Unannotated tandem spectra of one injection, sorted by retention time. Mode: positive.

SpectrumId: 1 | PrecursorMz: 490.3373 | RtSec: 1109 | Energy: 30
# mz, Rel. Int.
59.0602, 20
70.8862, 15
88.1119, 100
188.0730, 16

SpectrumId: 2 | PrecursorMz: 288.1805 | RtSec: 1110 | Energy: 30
# mz, Rel. Int.
88.0754, 37
106.0861, 100
227.2022, 10

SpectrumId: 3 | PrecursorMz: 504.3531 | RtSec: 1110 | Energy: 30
# mz, Rel. Int.
59.0602, 44
75.9946, 26
88.1119, 100
102.1276, 29
213.1783, 29
429.7988, 27

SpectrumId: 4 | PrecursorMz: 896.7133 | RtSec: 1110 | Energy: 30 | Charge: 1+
# mz, Rel. Int.
184.0735, 63
267.2119, 8
296.0964, 8
543.2273, 8
724.9640, 9
830.8353, 7
896.7153, 100

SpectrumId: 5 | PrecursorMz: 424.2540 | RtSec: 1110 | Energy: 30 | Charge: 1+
# mz, Rel. Int.
59.0990, 54
64.2074, 59
68.0328, 49
124.2572, 48
133.0862, 100
137.4575, 53
239.1493, 86
355.5471, 49

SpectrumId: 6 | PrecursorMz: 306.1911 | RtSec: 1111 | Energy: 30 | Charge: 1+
# mz, Rel. Int.
52.1246, 84
52.9330, 91
54.3605, 81
54.4669, 74
57.0066, 83
70.1660, 84
81.7523, 80
89.8353, 85
119.3154, 87
177.5907, 95
184.6783, 99
192.5018, 88
255.8409, 100
272.6639, 87

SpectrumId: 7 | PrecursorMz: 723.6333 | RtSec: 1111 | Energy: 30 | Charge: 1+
# mz, Rel. Int.
88.1119, 100
97.0922, 80
197.9267, 82
282.7436, 86
364.6946, 98
572.7382, 90
597.6982, 95

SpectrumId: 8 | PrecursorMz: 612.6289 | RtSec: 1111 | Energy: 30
# mz, Rel. Int.
88.1123, 100
104.5118, 60
114.6518, 56
126.9195, 56

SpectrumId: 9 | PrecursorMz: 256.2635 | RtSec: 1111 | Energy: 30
# mz, Rel. Int.
54.9548, 15
111.0447, 13
256.2636, 100

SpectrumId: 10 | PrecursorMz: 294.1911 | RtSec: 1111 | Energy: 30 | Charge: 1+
# mz, Rel. Int.
55.2827, 79
57.6634, 83
63.0237, 79
134.3210, 100
164.9470, 97
193.1245, 90
259.3915, 94

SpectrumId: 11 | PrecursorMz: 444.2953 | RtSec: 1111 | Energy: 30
# mz, Rel. Int.
88.1120, 100
102.1281, 32
115.8911, 19
150.8162, 20

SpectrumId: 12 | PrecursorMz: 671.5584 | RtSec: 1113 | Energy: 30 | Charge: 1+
# mz, Rel. Int.
88.1116, 22
96.9915, 21
152.8541, 20
378.9634, 23
424.0961, 26
604.0445, 19
671.5638, 100

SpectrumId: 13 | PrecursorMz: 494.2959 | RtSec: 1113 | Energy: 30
# mz, Rel. Int.
59.0602, 75
88.1119, 59
102.1276, 100
111.8880, 35
346.8580, 36

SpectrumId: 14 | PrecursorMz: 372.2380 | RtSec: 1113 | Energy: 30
# mz, Rel. Int.
59.0601, 15
88.1123, 100
241.0635, 19
251.7930, 16

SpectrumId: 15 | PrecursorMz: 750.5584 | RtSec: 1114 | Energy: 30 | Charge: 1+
# mz, Rel. Int.
88.1120, 100
89.1162, 2
161.8514, 3
165.2152, 2
365.0867, 2

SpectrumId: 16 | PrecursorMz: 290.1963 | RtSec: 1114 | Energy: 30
# mz, Rel. Int.
169.0862, 100
187.0104, 27
187.9773, 56

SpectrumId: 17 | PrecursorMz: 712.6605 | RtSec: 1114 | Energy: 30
# mz, Rel. Int.
111.0732, 52
205.9123, 54
250.2511, 100
304.2237, 57
551.4785, 61
631.6213, 68
702.1387, 62

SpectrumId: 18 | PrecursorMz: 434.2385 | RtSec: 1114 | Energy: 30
# mz, Rel. Int.
59.0603, 31
74.0964, 47
88.1118, 100
252.1448, 18

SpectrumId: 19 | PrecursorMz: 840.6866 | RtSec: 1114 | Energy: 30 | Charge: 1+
# mz, Rel. Int.
102.1278, 100
127.9676, 23
184.0737, 28
543.6995, 20
776.6016, 22

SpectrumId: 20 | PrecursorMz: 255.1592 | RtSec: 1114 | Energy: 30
# mz, Rel. Int.
53.4855, 98
54.8473, 85
62.6433, 89
83.3213, 92
194.5788, 98
195.1376, 100

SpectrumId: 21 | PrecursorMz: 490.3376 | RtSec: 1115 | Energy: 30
# mz, Rel. Int.
64.1867, 14
73.0682, 15
88.1120, 100
108.5169, 15
115.2095, 13
141.7529, 17
157.3960, 16
374.4459, 17

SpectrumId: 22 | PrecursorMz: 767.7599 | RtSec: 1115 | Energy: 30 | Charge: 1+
# mz, Rel. Int.
88.1124, 33
102.1279, 100
109.9145, 18
333.4055, 17

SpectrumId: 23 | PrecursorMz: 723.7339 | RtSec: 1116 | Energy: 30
# mz, Rel. Int.
87.5957, 9
88.1120, 100
128.1726, 11
147.4813, 11

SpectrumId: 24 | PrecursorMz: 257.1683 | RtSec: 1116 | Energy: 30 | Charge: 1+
# mz, Rel. Int.
61.3059, 15
175.0898, 15
257.1680, 100

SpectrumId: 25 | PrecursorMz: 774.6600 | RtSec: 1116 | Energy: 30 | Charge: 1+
# mz, Rel. Int.
122.9413, 23
184.0734, 100
633.6146, 27
769.2529, 23

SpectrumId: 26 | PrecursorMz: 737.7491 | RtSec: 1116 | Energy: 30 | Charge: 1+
# mz, Rel. Int.
90.8587, 38
102.1275, 100
184.0720, 41
445.3327, 36

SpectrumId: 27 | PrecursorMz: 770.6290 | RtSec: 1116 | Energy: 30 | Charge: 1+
# mz, Rel. Int.
109.1005, 46
184.0728, 53
247.7758, 48
505.4245, 100
688.6174, 49

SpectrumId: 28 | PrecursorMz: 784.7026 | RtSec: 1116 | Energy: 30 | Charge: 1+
# mz, Rel. Int.
113.0597, 100
121.1009, 30
122.6125, 28
184.0734, 44
228.5181, 30

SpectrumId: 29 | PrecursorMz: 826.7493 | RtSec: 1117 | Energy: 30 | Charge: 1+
# mz, Rel. Int.
88.1120, 100
109.8432, 3
184.0735, 5
250.2532, 8
441.3637, 3

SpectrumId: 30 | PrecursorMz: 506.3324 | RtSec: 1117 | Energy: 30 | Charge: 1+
# mz, Rel. Int.
88.1119, 100
135.0803, 18

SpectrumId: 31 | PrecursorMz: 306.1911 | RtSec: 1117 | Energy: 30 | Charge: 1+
# mz, Rel. Int.
53.6392, 74
70.1419, 70
113.0597, 100
124.9006, 73
198.1879, 64
248.5243, 70
299.4721, 65

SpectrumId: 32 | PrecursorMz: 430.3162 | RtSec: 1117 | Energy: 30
# mz, Rel. Int.
50.9975, 20
88.1118, 100
102.1279, 25
249.9684, 20

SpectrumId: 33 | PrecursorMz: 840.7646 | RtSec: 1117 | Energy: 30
# mz, Rel. Int.
102.1274, 100
109.8550, 12
184.0744, 15
185.8487, 11
250.2535, 39
251.2570, 33
563.6299, 13
660.6592, 20

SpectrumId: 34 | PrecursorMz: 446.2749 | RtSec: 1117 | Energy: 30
# mz, Rel. Int.
51.0298, 11
56.9345, 12
88.1121, 100
102.1276, 23

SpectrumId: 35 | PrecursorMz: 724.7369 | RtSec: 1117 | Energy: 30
# mz, Rel. Int.
88.1008, 60
88.1122, 100
139.1284, 64
431.4390, 61

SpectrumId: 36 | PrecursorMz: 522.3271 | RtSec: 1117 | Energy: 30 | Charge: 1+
# mz, Rel. Int.
59.2392, 22
63.7505, 24
66.5837, 26
82.3899, 24
88.1121, 100
97.0646, 22
102.1281, 35
127.3047, 23
130.6950, 23
138.2724, 26
155.4713, 23
230.4843, 25

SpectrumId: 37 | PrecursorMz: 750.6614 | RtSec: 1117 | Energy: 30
# mz, Rel. Int.
87.8492, 3
88.1119, 100
95.6489, 2
184.0735, 3
207.5254, 2

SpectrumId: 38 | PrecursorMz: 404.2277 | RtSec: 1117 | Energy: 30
# mz, Rel. Int.
81.1189, 14
82.6388, 15
88.1119, 100
133.2066, 14
243.5370, 14

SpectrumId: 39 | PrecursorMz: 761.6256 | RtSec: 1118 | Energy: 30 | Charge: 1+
# mz, Rel. Int.
81.0517, 3
134.9901, 3
184.0717, 4
701.6060, 11
761.6251, 100

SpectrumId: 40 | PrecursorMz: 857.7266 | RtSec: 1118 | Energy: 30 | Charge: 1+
# mz, Rel. Int.
126.0514, 9
184.0729, 84
238.2530, 19
250.2527, 100
251.2569, 42
558.6688, 11
627.9910, 9
647.6442, 13
659.6581, 28
792.4568, 9

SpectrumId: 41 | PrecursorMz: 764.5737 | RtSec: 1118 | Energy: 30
# mz, Rel. Int.
88.1121, 18
102.1275, 100
244.0075, 5

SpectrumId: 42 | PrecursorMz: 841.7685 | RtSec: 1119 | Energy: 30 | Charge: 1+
# mz, Rel. Int.
102.1276, 100
103.1316, 34
117.0755, 27
121.1012, 28
122.9982, 31
156.9101, 27
184.0754, 41
340.9886, 30
363.8355, 29
408.3168, 27
570.2488, 31

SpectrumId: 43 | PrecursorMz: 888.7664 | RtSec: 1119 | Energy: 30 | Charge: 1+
# mz, Rel. Int.
182.0046, 5
184.0731, 100
230.7426, 4
746.7335, 4

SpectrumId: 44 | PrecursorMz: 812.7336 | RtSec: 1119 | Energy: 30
# mz, Rel. Int.
121.1043, 65
184.0738, 100
197.0791, 100
292.5273, 75

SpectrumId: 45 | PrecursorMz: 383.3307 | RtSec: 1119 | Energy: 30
# mz, Rel. Int.
57.0346, 15
59.3800, 17
108.3516, 14
221.6365, 17
247.2435, 15
383.3318, 100

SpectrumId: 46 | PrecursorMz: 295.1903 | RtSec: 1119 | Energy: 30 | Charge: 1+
# mz, Rel. Int.
66.9862, 81
129.1263, 78
147.1611, 75
266.9180, 100

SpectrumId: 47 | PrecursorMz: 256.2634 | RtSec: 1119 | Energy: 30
# mz, Rel. Int.
170.9399, 12
182.7935, 13
256.2635, 100

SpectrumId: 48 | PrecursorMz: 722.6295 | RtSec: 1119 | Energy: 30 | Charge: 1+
# mz, Rel. Int.
132.8418, 80
135.3831, 86
161.8635, 95
230.4730, 100

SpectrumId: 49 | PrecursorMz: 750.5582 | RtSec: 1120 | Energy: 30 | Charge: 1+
# mz, Rel. Int.
88.1119, 100
110.1356, 3
287.9759, 3
354.0232, 3

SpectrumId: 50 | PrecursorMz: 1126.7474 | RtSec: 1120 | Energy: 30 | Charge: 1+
# mz, Rel. Int.
119.0854, 100
133.0648, 25
242.1844, 9
307.3238, 8
444.6544, 9
523.1490, 9
635.4378, 15
824.4000, 8
967.1058, 9

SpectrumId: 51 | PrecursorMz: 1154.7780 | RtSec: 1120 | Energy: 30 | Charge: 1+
# mz, Rel. Int.
133.0650, 100
146.8604, 31
309.2799, 29
310.0404, 31
363.1679, 39
367.2853, 41
370.8929, 28
483.0910, 34
517.3538, 51
554.8092, 31
635.4366, 45
665.4785, 31
744.6278, 35
1032.7102, 38

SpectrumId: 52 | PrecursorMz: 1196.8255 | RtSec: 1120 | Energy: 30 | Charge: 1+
# mz, Rel. Int.
131.1561, 100
137.0658, 83
141.9023, 83
144.1509, 91
520.9137, 80

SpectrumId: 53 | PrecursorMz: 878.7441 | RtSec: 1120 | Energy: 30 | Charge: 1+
# mz, Rel. Int.
95.0853, 49
109.1009, 64
123.0812, 58
184.0724, 100
560.9134, 47

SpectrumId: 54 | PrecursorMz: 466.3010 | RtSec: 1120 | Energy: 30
# mz, Rel. Int.
88.1118, 100
171.1469, 55
351.0757, 51
401.8591, 64

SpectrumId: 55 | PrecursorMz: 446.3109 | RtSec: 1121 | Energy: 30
# mz, Rel. Int.
59.0604, 21
88.1120, 100
102.1277, 34
296.6786, 15

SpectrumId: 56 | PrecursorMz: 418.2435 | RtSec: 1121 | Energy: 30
# mz, Rel. Int.
59.0601, 39
88.1122, 100
102.1280, 46
132.1718, 36
211.2656, 42
329.8372, 36
379.9469, 39

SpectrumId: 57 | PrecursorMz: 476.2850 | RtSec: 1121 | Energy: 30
# mz, Rel. Int.
59.0601, 32
74.0963, 37
79.9493, 26
88.1120, 100
208.0455, 28
309.0199, 26

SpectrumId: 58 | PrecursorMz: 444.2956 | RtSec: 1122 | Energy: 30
# mz, Rel. Int.
59.0606, 27
88.1122, 100
102.1277, 65
325.2922, 30
399.2993, 28
405.0674, 30

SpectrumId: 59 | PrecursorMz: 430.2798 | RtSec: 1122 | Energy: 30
# mz, Rel. Int.
76.0862, 16
88.1120, 100
102.1280, 24
292.9664, 16

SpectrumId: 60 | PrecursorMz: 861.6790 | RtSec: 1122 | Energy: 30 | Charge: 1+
# mz, Rel. Int.
94.0371, 39
144.9116, 36
184.0731, 100
495.3741, 44
559.4722, 60
587.5054, 61
618.2786, 49
733.0136, 43

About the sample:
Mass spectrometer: Thermo Orbitrap ID-X Tribrid
Run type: pooled QC
Method: positive mode lipidomics, C18
Run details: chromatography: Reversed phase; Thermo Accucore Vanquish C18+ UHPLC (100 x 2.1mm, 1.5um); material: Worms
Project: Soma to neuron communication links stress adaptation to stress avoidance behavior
